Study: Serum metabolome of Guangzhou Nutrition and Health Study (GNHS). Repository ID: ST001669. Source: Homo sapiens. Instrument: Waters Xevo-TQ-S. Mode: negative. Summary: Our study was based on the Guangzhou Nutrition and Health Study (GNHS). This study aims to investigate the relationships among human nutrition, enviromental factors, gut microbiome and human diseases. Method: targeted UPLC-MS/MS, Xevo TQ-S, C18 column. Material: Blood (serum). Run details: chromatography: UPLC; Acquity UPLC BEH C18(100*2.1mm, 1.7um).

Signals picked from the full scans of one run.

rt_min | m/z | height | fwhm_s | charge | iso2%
1.87 | 209.900 | 2.5e3 | 2 | - | -
1.87 | 300.000 | 5.3e4 | 5 | - | -
1.90 | 263.000 | 1.3e5 | 6 | - | -
2.01 | 179.900 | 5.1e4 | 2 | - | -
2.02 | 270.000 | 2.4e5 | 5 | - | -
2.10 | 300.000 | 1.8e4 | 1 | - | -
2.14 | 209.900 | 9.3e3 | 2 | - | -
2.14 | 307.900 | 2.2e3 | 2 | - | -
2.17 | 300.000 | 2.2e4 | 2 | - | -
2.18 | 263.000 | 8.3e3 | 4 | - | -
2.20 | 209.900 | 2.2e3 | 1 | - | -
2.21 | 263.000 | 1.2e4 | 2 | - | -
2.22 | 251.000 | 5.6e4 | 2 | - | -
2.22 | 237.000 | 1.5e4 | 2 | - | -
2.24 | 443.100 | 7.3e4 | 5 | - | -
2.24 | 325.900 | 4.0e3 | 1 | - | -
2.24 | 307.900 | 3.5e3 | 2 | - | -
2.26 | 251.000 | 5.3e4 | 1 | - | -
2.27 | 325.900 | 2.5e3 | 2 | - | -
2.29 | 237.000 | 2.0e4 | 4 | - | -
2.32 | 300.000 | 2.4e4 | 1 | - | -
2.33 | 239.900 | 5.0e5 | 4 | - | -
2.33 | 209.900 | 1.2e4 | 1 | - | -
2.39 | 307.900 | 2.0e4 | 3 | - | -
2.39 | 263.000 | 3.3e3 | 1 | - | -
2.39 | 300.000 | 1.7e4 | 1 | - | -
2.43 | 270.000 | 2.0e3 | 2 | - | -
2.44 | 263.000 | 2.6e3 | 2 | - | -
2.45 | 239.900 | 6.0e3 | 1 | - | -
2.46 | 300.000 | 1.5e4 | 5 | - | -
2.47 | 251.000 | 4.3e3 | 3 | - | -
2.50 | 237.000 | 3.1e5 | 4 | - | -
2.52 | 239.900 | 7.7e2 | 1 | - | -
2.53 | 307.900 | 7.7e3 | 1 | - | -
2.54 | 263.000 | 6.4e3 | 1 | - | -
2.56 | 300.000 | 1.1e4 | 1 | - | -
2.61 | 300.000 | 7.3e3 | 2 | - | -
2.62 | 251.000 | 3.9e4 | 4 | - | -
2.63 | 280.900 | 1.5e5 | 3 | - | -
2.65 | 325.900 | 3.7e4 | 2 | - | -
